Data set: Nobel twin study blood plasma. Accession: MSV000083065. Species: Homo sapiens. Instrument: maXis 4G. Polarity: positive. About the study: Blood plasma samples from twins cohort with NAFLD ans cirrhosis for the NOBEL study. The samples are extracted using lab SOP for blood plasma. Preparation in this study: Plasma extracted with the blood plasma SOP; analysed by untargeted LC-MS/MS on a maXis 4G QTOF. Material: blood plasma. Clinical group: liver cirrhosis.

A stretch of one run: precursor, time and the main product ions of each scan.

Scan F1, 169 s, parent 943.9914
+++ [above 25% of base peak]: m/z 943.9910
++ [5-25%]: m/z 170.0548,287.8250,293.1120,298.8510,565.8742,694.7791,848.5924,881.9980,942.4730
+ [below 5%]: m/z 132.9887,175.0359,183.1130,217.9092,220.0308,293.0012,338.8864,339.9145,452.5365,460.9727,465.0193,608.8605,625.3005,628.8376,643.9831,688.4506,689.9113,728.9201,731.9257,732.9879,734.8866,765.0386,766.1707,816.9985,848.9752,937.1439

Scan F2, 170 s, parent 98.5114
+++ [above 25% of base peak]: m/z 77.9990,87.0040,96.0081
++ [5-25%]: m/z 78.9986,82.9929,86.0047,90.9496,96.0354,96.9973,97.0089
+ [below 5%]: m/z 78.9379

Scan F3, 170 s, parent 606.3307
+++ [above 25% of base peak]: m/z 110.0722,407.2498,606.3284
++ [5-25%]: m/z 86.0950,110.1049,130.0649,132.1004,142.0472,159.0934,160.0889,170.1006,180.1137,189.0058,225.0681,225.1727,242.1958,257.1847,264.9630,273.9431,297.1706,316.8762,361.6946,368.9058,396.2024,405.2061,405.7125,475.2281,475.7294,481.1802,484.2444,499.9592,518.2737,522.5245,531.7710,557.6165,570.1940

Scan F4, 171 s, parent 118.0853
+++ [above 25% of base peak]: m/z 118.0855
++ [5-25%]: m/z 83.0734,105.0111,105.0367,106.0360,107.0192

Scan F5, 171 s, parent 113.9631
+++ [above 25% of base peak]: m/z 113.9628
++ [5-25%]: m/z 79.0177,86.0725,87.0425,90.0201
+ [below 5%]: m/z 85.0631

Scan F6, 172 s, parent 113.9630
+++ [above 25% of base peak]: m/z 113.9634
++ [5-25%]: m/z 90.9451,97.0393

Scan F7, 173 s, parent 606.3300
+++ [above 25% of base peak]: m/z 132.1027,173.0491,213.0767,233.0725,263.0700,268.0410,352.8888,396.1974,405.1754,407.2478,420.0583,431.7068,606.3293
++ [5-25%]: m/z 179.0383,201.1213,245.0613,267.9759,312.8914,315.1416,352.6740,362.1875,363.1686,370.8884,371.0220,387.1959,405.8645,406.9447,416.1400,437.0243,437.1333,485.4697,507.2621,531.7679,544.1893,565.3198,573.5511

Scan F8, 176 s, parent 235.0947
+++ [above 25% of base peak]: m/z 123.0788,134.0969,146.0989,146.9335,182.8936,192.0805,211.0793,216.9886,220.0550,235.0965
++ [5-25%]: m/z 86.0065,109.9241,130.0636,149.0390,151.0618,152.9991,167.9747,224.0361,232.0243

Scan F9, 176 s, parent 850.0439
+++ [above 25% of base peak]: m/z 807.9998,809.0053
++ [5-25%]: m/z 112.0322,147.1160,153.0059,161.0945,165.9248,186.0296,206.9734,227.9282,248.9155,251.1173,258.1395,292.9627,297.2043,319.9265,355.9527,367.9345,369.9170,415.0501,441.0457,484.9259,559.1694,568.9947,574.2268,598.8783,659.0085,675.9911,676.8338,725.8851,752.2331,771.1318,790.1424,794.0767,812.4764,850.0527

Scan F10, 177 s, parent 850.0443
+++ [above 25% of base peak]: m/z 807.9998
++ [5-25%]: m/z 105.0670,149.9569,175.9910,207.9201,212.9128,215.1419,245.9367,247.9026,253.1998,259.9477,271.2017,299.9297,315.9390,334.9725,335.0298,342.9240,381.1684,404.8930,438.1976,451.9306,459.1038,460.9796,489.9850,490.9061,498.7983,532.9204,559.2069,614.9191,675.9762,696.0067,808.1620,808.9785,809.9958,810.0499,850.0432

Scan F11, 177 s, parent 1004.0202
+++ [above 25% of base peak]: m/z 943.9901
++ [5-25%]: m/z 157.0830,164.9875,168.0674,292.0278,331.9499,416.8914,431.0174,440.9298,447.7787,450.9206,460.9043,471.9150,480.9859,487.9454,489.0513,516.5109,522.8510,529.8849,556.2885,586.0252,589.8940,610.8787,623.0959,668.8527,726.9970,730.6954,743.6849,748.3737,782.8618,789.1454,921.6086,944.9785,945.9875,947.0110,976.4645

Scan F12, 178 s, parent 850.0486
+++ [above 25% of base peak]: m/z 807.9998,808.9904
++ [5-25%]: m/z 80.9482,123.9966,161.9793,183.9553,210.9174,232.9196,239.9535,249.9152,250.8462,317.0905,319.9314,351.9241,358.1913,363.1669,377.3932,447.0199,450.6920,451.9560,465.2143,473.5700,510.7814,543.9879,562.8565,573.9570,592.9977,598.9229,657.9397,668.8602,675.9609,676.8511,728.8257,809.2460,810.0063,850.0574

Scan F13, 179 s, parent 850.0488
+++ [above 25% of base peak]: m/z 808.0046,850.0480
++ [5-25%]: m/z 134.9926,224.9953,246.9254,273.9679,299.1502,380.9670,418.9349,441.1011,460.9842,599.5735,627.0727,649.0046,649.9918,691.8530,706.8901,738.5371,808.9971,829.2719,847.2053
+ [below 5%]: m/z 115.0314,174.1647,276.9760,379.0721,388.7482,391.9335,413.0793,582.7903,634.2815,641.9291,675.5480,692.2263,697.1123,711.2278,737.0190

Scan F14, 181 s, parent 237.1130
+++ [above 25% of base peak]: m/z 237.1103
++ [5-25%]: m/z 80.9455,95.0158,119.0880,121.0755,123.0416,137.0973,153.0749,165.0525,172.9879,175.0189,179.1026,190.9519,193.1171,194.9364,195.0693,215.0204,215.0793,228.1088

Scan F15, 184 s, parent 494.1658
+++ [above 25% of base peak]: m/z 203.0722,318.1305,379.1077,494.1634
++ [5-25%]: m/z 84.0450,109.0974,115.0550,131.0344,140.9998,143.0521,161.0563,164.9202,172.0507,175.0723,188.0540,189.0481,204.0739,207.0176,215.0713,216.0572,233.1590,241.9816,274.9776,299.0342,311.9808,319.2597,320.1418,322.1610,333.0898,339.9416,380.1040,408.1175,428.2001,434.3202,479.2654,480.2856

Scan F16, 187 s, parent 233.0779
+++ [above 25% of base peak]: m/z 233.0795
++ [5-25%]: m/z 125.9840,131.9288,144.0058,153.0215,155.0358,163.0236,175.0999,190.9609,193.0026,194.9435,208.9403,213.9793
+ [below 5%]: m/z 100.9879,211.0110

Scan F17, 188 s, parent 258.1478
+++ [above 25% of base peak]: m/z 258.1502
++ [5-25%]: m/z 81.0711,103.0371,119.0820,121.0781,129.0857,155.0806,158.1036,175.1236,183.0809,184.1102,185.1196,185.9474,186.1251,193.0460,197.1323,198.1246,200.1367,201.1486,212.1289,217.1378,220.0409,230.0806
+ [below 5%]: m/z 184.9733,191.1103,194.9664,197.0892,198.0806

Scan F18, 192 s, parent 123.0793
+++ [above 25% of base peak]: m/z 113.9653,123.0798
++ [5-25%]: m/z 80.0783,82.0665,94.0609,115.9370

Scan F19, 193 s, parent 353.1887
+++ [above 25% of base peak]: m/z 132.0397,133.0820,136.0774,140.9195,145.0742,147.9799,150.0238,160.9910,167.0746,169.0659,194.0892,216.0809,220.0842,222.9642,238.0916,248.1212,262.1068,268.0782,281.1259,292.1335,294.1072,294.1390,296.1501,306.1399,307.0149,307.1614,308.0934,308.1737,316.9669,319.0851,326.9479,328.0426,335.1727,336.1663,351.1759,351.2190

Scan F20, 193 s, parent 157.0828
+++ [above 25% of base peak]: m/z 157.0826
++ [5-25%]: m/z 83.0591,97.0631,106.9720,106.9969,108.0384,110.1008,115.9513,117.9557,133.9736

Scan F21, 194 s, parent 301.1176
+++ [above 25% of base peak]: m/z 212.0917,227.1220,255.1103,301.1142
++ [5-25%]: m/z 139.0704,151.0347,162.0538,173.0613,183.0903,186.9911,192.9979,197.0783,199.0910,199.1160,205.0797,209.1099,213.0978,217.9628,222.0850,222.8734,225.0699,226.0669,226.9437,228.1066,229.1249,237.1067,247.0474,257.1239,260.9755,263.0580,283.1084,283.1565,285.1068,299.0947,299.1405,299.1995

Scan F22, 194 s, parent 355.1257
+++ [above 25% of base peak]: m/z 323.0970,355.1292
++ [5-25%]: m/z 93.0724,97.0655,100.1107,120.0825,142.9420,144.0488,157.0831,162.1092,210.9695,223.0965,238.0516,239.1470,263.1323,264.9910,273.1927,277.1063,294.1071,303.9256,311.1033,335.1699,353.1854
+ [below 5%]: m/z 130.9984,143.0867,164.9227,211.0687,225.1217,232.0370,251.0855,256.9745,279.1053,295.1424,298.0819,306.1486,324.1025

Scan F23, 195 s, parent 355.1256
+++ [above 25% of base peak]: m/z 355.1306
++ [5-25%]: m/z 111.0784,123.0380,153.0226,156.9719,171.0629,184.0733,193.1179,219.9554,222.0566,227.0823,228.9967,233.9772,235.0820,239.0485,246.1131,251.0813,255.1982,259.0482,262.1519,269.1109,275.0634,292.8476,299.0038,311.1222,323.1046,324.1021,332.9922,353.0130,353.1567,353.2084
+ [below 5%]: m/z 266.1164,268.9043,269.1708

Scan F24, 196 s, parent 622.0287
+++ [above 25% of base peak]: m/z 622.0282
++ [5-25%]: m/z 540.0026
+ [below 5%]: m/z 130.0465,167.9395,214.1226,227.9263,228.9692,245.9381,246.9189,247.9105,248.9125,254.9234,266.8908,269.9356,274.9289,288.9305,289.9420,290.9264,309.9462,329.9597,333.9425,349.0393,353.9469,395.9669,411.9778,413.9709,415.9683,425.1762,435.9836,445.2935,460.5493,477.9847,478.9951,541.0131,558.0227,562.5165

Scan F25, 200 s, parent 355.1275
+++ [above 25% of base peak]: m/z 323.0982,355.1271
++ [5-25%]: m/z 117.0685,126.0946,147.1021,163.0761,173.0464,192.0626,195.0365,197.0095,204.9889,209.0593,223.0424,225.7855,226.9142,229.0806,231.0503,234.1304,251.1269,255.1064,270.2213,279.1061,297.1271,311.1081,312.1516,319.0918,324.1032,324.1898,325.3773,337.1592,337.9163,338.2025,353.1451,353.2031
+ [below 5%]: m/z 279.1680,320.7738

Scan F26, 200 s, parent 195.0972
+++ [above 25% of base peak]: m/z 195.0960
++ [5-25%]: m/z 118.0365,118.9406,124.9996,138.0663,142.9689,148.1123,152.0892,152.9330,154.9626,155.0447,171.8696,172.9728,177.0884

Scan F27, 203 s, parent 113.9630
+++ [above 25% of base peak]: m/z 113.9622
++ [5-25%]: m/z 85.0642,88.9535,90.9483,99.0109,100.9429,109.0088

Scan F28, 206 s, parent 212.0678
+++ [above 25% of base peak]: m/z 212.0702
++ [5-25%]: m/z 99.0025,122.0709,125.9683,125.9857,133.1048,139.0397,155.1107,163.0070,183.0467,193.1175,195.1160,195.9660,200.0674

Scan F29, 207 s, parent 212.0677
+++ [above 25% of base peak]: m/z 212.0658
++ [5-25%]: m/z 83.0214,99.0061,121.0984,123.1207,125.9840,126.9978,139.0354,146.0764,150.9382,151.1089,153.0901,155.1052,165.0951,165.1596,172.9725,175.1414,178.9910,180.0717,182.0740,195.1029,195.1330,200.0973,206.0302

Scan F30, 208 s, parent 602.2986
+++ [above 25% of base peak]: m/z 138.0538,204.0884
++ [5-25%]: m/z 109.0656,126.0528,131.0858,133.0994,134.9809,140.0694,144.0663,145.1116,159.0029,173.1279,186.0766,189.0891,205.0789,221.0529,222.0961,228.0814,250.9440,279.1625,289.2208,290.0341,294.0203,301.1550,320.0807,363.9599,365.9904,413.0466,431.0039,443.0481,464.1854,477.1667,506.2628,530.3877,583.3845,602.3064

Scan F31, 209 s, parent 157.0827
+++ [above 25% of base peak]: m/z 144.0384,157.0844
++ [5-25%]: m/z 94.0167,106.9878,116.9760,117.0685,121.1005,131.0871,131.9705,135.9383,141.0769

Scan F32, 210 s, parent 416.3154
+++ [above 25% of base peak]: m/z 299.1393,416.3190
++ [5-25%]: m/z 99.0480,125.0151,140.9038,160.9734,170.0977,172.0200,211.1209,213.1078,225.0947,226.1063,229.1225,243.8813,244.9963,251.1255,260.8912,260.9294,264.1037,269.1311,273.9987,275.9853,299.1017,300.1400,301.1440,305.0120,314.9463,317.0479,324.0733,326.8391,348.9996,355.0420,377.1115,387.1564,395.0593,414.1346

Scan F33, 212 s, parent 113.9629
+++ [above 25% of base peak]: m/z 90.9462,113.9641
++ [5-25%]: m/z 79.0524

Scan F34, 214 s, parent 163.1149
+++ [above 25% of base peak]: m/z 145.1051,163.1156
++ [5-25%]: m/z 93.0344,108.9476,117.0518,122.0136,124.0895,127.0390,136.0453,137.0574,147.0785,149.0575

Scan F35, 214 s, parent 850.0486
+++ [above 25% of base peak]: m/z 807.9995,809.0142
++ [5-25%]: m/z 161.0301,177.0508,208.9206,210.9268,212.9167,224.9192,227.9271,238.9500,263.1174,301.0055,320.9337,321.0398,328.0964,369.2143,412.9217,413.8945,422.9035,438.3939,440.9922,448.4331,528.3255,559.8452,563.9831,594.9073,619.2766,632.5453,633.0298,658.9684,676.6484,727.6075,786.9999,791.1470,813.1807,844.4154

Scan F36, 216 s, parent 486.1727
+++ [above 25% of base peak]: m/z 310.1419,311.1486,486.1734
++ [5-25%]: m/z 99.9855,119.0462,127.0361,128.0689,132.0533,135.1150,184.9405,194.0872,213.9697,219.0984,221.0050,231.0984,233.0684,237.0769,252.0291,263.2017,274.9848,295.8177,307.1267,311.2233,325.1337,328.1493,333.0252,346.1417,357.2523,363.2361,433.1389,459.7227
+ [below 5%]: m/z 270.0044,309.1711,339.2168,340.9104,347.2076

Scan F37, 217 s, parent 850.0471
+++ [above 25% of base peak]: m/z 808.0046,850.0475
++ [5-25%]: m/z 145.0953,147.1188,185.0382,193.0810,198.9652,203.0582,205.9180,207.0224,212.9176,218.9870,226.9296,260.1352,274.0879,311.0345,369.1232,404.2414,438.6633,507.0771,515.9623,580.1041,594.2178,600.8425,635.6756,635.9514,642.0745,644.1447,653.0878,675.9832,676.9857,683.1263,708.0949,788.9248,792.6964,809.0252

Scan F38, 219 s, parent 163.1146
+++ [above 25% of base peak]: m/z 118.0654,128.0503,138.0586,140.0419,140.0621,163.1113
++ [5-25%]: m/z 76.0233,137.9595

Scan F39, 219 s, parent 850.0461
+++ [above 25% of base peak]: m/z 807.9979,809.0058,850.0588
++ [5-25%]: m/z 86.0951,111.9741,136.0766,161.0231,164.9189,182.9715,203.0606,216.9561,225.0935,268.1176,269.9294,283.0468,301.0206,318.1096,358.9340,395.2487,465.1064,486.8675,523.9586,531.0322,532.6354,543.9608,554.7910,583.9740,599.2629,676.0094,676.0729,688.3246,692.8341,704.1364,767.0099,798.4222,810.0260

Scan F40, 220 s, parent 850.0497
+++ [above 25% of base peak]: m/z 807.9966
++ [5-25%]: m/z 80.9460,124.9948,149.9477,165.9420,185.0449,209.1075,213.0796,228.9132,229.9229,232.9257,243.0081,246.9143,248.9190,249.1134,254.9700,263.9433,283.9148,289.9391,299.9226,319.9334,351.1776,355.9550,412.0674,432.9607,433.0787,481.0348,485.1313,552.2117,620.0002,627.9588,675.9675,703.0469,765.4097,810.0001,811.1176
